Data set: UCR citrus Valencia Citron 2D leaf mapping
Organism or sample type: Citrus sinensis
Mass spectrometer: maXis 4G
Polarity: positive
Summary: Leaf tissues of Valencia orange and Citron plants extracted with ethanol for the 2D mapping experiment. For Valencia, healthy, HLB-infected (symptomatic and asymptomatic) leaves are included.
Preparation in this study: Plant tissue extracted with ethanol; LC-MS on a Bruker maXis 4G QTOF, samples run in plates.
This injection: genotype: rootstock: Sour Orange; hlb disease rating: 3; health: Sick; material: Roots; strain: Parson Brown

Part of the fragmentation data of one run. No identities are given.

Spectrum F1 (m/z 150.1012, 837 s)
strong (>30%): 150.099
medium (5-30%): 80.947 82.943 109.074 111.065 121.004 123.049 123.094 132.083

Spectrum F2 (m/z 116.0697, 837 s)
strong (>30%): 116.070
medium (5-30%): 98.058

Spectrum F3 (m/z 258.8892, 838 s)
strong (>30%): 90.975 243.062
medium (5-30%): 91.983 142.048 156.096 190.903 192.871 200.863 215.055 216.046 216.137 216.981 229.048 233.896 235.892 241.102 257.181

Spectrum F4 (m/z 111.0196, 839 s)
strong (>30%): 97.008 106.015
medium (5-30%): 79.996 88.004 98.008 107.011 109.021 111.019
weak (<5%): 100.056 101.028

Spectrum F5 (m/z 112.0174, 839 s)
strong (>30%): 88.004 89.003 97.009 106.014 107.013 109.017
medium (5-30%): 86.059 93.002 96.032 96.066 96.972 100.011 101.010 108.996 110.013 110.077

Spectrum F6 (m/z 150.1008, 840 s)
strong (>30%): 134.079 150.101
medium (5-30%): 80.943 107.967 110.067 122.070 124.086 135.072

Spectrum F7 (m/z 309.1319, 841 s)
strong (>30%): 309.135
medium (5-30%): 80.948 139.032 140.955 142.060 158.907 165.156 179.081 182.946 229.076 240.897 241.232 242.925 264.093 288.854 307.160

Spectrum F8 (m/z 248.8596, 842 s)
strong (>30%): 80.947
medium (5-30%): 121.074 124.073 124.088 137.069 142.064 155.975 165.113 177.132 183.964 188.117 192.072 202.088 203.088 204.154 206.147 208.075 213.047 234.100 242.879 247.118 247.154

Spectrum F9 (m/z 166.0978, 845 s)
strong (>30%): 124.084 166.101
medium (5-30%): 82.946 109.073 123.076 125.082 137.053 148.088 149.007 149.103 150.089
weak (<5%): 80.944 83.059 108.078 149.031

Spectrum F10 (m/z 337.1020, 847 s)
strong (>30%): 337.104
medium (5-30%): 80.948 98.917 115.961 157.003 165.902 167.922 222.102 241.897 254.962 267.057 271.093 275.033 290.098 308.891 313.079 318.954 334.787 335.173

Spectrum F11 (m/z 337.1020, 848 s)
strong (>30%): 337.101
medium (5-30%): 80.946 107.966 135.000 167.091 193.084 268.976 293.901 295.009 335.218
weak (<5%): 335.181

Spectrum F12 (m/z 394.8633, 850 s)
strong (>30%): 90.975 226.948
medium (5-30%): 152.089 158.964 184.886 202.063 202.988 225.942 227.874 227.952 258.934 266.845 271.085 279.948 308.153 319.133 336.930 351.862 367.199 373.916 393.206

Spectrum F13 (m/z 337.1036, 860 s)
strong (>30%): 337.105
medium (5-30%): 152.042 158.963 163.140 167.919 177.014 190.898 193.193 208.913 250.072 264.126 268.962 278.094 291.193 296.085 324.243 335.076 335.206 335.236

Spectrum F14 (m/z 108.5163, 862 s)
strong (>30%): 107.964 108.056 108.080 108.517

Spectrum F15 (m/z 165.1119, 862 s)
strong (>30%): 124.084 165.111
medium (5-30%): 80.945 83.059 96.961 120.985 121.070 125.067 125.089 126.084 136.048 139.097 147.050 148.080 149.085
weak (<5%): 119.972

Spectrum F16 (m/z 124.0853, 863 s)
strong (>30%): 124.085
medium (5-30%): 123.090
weak (<5%): 122.975 123.065 123.961 124.049

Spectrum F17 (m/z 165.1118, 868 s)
strong (>30%): 124.088 165.110
medium (5-30%): 83.058 84.067 108.055 119.972 125.084 132.067 145.948 148.089 149.039
weak (<5%): 126.080 134.924 147.093 148.068

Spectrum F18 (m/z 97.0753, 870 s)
strong (>30%): 97.075
medium (5-30%): 96.056

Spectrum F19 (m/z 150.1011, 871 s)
strong (>30%): 150.103
medium (5-30%): 80.943 82.944 109.076 110.083 111.085 122.089 123.092 148.085

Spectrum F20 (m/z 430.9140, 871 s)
strong (>30%): 226.951
medium (5-30%): 90.975 120.986 158.963 160.039 175.031 184.884 189.077 191.883 206.003 222.982 294.937 305.084 306.826 306.878 308.068 362.924 384.786 429.323
weak (<5%): 216.929 220.862 232.894 296.875 322.871 365.124 366.844 388.865 428.345

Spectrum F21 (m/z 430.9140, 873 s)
strong (>30%): 90.977 158.964 226.950
medium (5-30%): 160.032 184.886 200.813 225.076 226.865 243.115 244.954 250.892 252.875 259.057 268.035 294.934 361.175 362.062 362.919 380.833 390.965 428.732
weak (<5%): 107.951 226.001 226.904 232.086 293.157 362.214 365.103

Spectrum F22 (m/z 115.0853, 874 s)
strong (>30%): 115.086
medium (5-30%): 98.060

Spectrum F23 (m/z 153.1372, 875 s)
strong (>30%): 153.136
medium (5-30%): 96.080 97.071 97.090 111.067 112.073 112.086 135.072
weak (<5%): 117.041 135.052

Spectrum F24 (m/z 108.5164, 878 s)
strong (>30%): 99.511 108.516

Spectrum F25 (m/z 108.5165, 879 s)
strong (>30%): 98.012
medium (5-30%): 96.012 101.012

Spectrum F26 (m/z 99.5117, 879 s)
strong (>30%): 88.004 97.008
medium (5-30%): 78.997 98.008
weak (<5%): 74.939 82.031 92.944 93.001

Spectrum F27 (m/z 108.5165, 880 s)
strong (>30%): 87.004 98.013
medium (5-30%): 89.008 96.008 97.013 105.076 106.016
weak (<5%): 83.997 90.996 95.012 100.009

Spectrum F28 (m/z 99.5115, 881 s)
strong (>30%): 97.009
medium (5-30%): 88.004 89.000 92.949 96.008 98.006
weak (<5%): 74.936 78.998 87.004 97.972

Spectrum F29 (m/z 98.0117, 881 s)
strong (>30%): 88.003
medium (5-30%): 86.005 87.003 89.004 92.946 95.031 96.009 98.012

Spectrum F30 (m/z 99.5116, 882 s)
strong (>30%): 87.003 88.004 97.009
medium (5-30%): 78.998 89.002 96.009 98.006
weak (<5%): 74.936 85.935 87.928 97.031

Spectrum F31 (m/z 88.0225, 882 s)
strong (>30%): 76.999 77.997 85.006 86.004 88.020

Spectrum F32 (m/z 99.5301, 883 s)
strong (>30%): 87.002 88.001 96.007 97.008
medium (5-30%): 79.022 88.025 97.027 98.010
weak (<5%): 77.997 88.997

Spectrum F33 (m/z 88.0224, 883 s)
strong (>30%): 86.007 86.504 88.023

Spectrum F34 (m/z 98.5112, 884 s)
strong (>30%): 87.003 96.009
medium (5-30%): 77.999 87.999 90.947 97.008
weak (<5%): 74.939 79.021 86.008 86.962 87.064 88.959 95.003 95.029

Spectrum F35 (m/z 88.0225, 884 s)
strong (>30%): 86.005

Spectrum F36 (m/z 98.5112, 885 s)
strong (>30%): 87.004 96.008
medium (5-30%): 88.003 90.949 95.009 97.009
weak (<5%): 77.998 81.044 83.001 87.037 88.022 88.953 95.943 95.988

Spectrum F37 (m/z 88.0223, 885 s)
strong (>30%): 77.999 86.005
medium (5-30%): 77.000 77.974 81.002

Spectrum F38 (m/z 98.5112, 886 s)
strong (>30%): 87.003 96.009
medium (5-30%): 86.004 90.947 95.011 97.011
weak (<5%): 77.996 95.897

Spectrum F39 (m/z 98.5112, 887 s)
strong (>30%): 87.004 96.009
medium (5-30%): 90.946
weak (<5%): 77.999 88.002 95.010 97.009

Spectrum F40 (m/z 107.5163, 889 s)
strong (>30%): 86.005 95.012
medium (5-30%): 77.001 86.026 96.006 97.010 97.949 104.013 105.040

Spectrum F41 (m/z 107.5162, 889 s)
strong (>30%): 86.007 95.012
medium (5-30%): 87.005 97.004 104.034

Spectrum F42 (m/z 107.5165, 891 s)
strong (>30%): 86.003 87.005 95.010 96.007 97.007 99.945 104.015
medium (5-30%): 90.948 97.939

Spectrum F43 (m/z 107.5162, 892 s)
strong (>30%): 85.878 86.006 87.001 95.024 99.003
medium (5-30%): 97.987 105.055

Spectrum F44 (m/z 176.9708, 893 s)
strong (>30%): 84.959 153.954 158.003 161.992 176.972
medium (5-30%): 114.970 125.005 126.970 130.956 131.969 133.969 135.946 136.946 139.947 139.989 140.032 140.949 148.014 149.980 154.970 158.963 159.955 159.977 160.949 163.985 173.026 174.973

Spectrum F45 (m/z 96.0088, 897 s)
strong (>30%): 87.003 96.009
medium (5-30%): 86.006
weak (<5%): 87.862 89.938

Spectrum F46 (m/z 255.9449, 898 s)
strong (>30%): 201.053 213.920 229.048 231.932 234.955
medium (5-30%): 81.068 90.044 132.958 145.061 150.912 162.906 168.921 169.928 171.078 186.936 191.941 195.902 202.023 203.031 204.944 212.993 229.913 233.031 236.935 238.006 241.085 248.955 250.936

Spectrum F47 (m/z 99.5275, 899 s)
strong (>30%): 87.004 96.009
medium (5-30%): 86.006 88.024 90.947 97.008 97.026
weak (<5%): 77.998 79.016 84.965 88.004 95.011 98.008

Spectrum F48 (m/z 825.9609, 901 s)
strong (>30%): 825.966
medium (5-30%): 149.091 663.558 671.125 675.983 704.939 707.440 725.616 731.319 733.624 741.042 745.647 754.339 756.612 757.063 758.910 763.599 790.615 822.021 823.027
weak (<5%): 658.551 707.598 710.557 815.578

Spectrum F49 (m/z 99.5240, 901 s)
strong (>30%): 87.004 96.009
medium (5-30%): 86.005 88.005 90.947
weak (<5%): 97.006
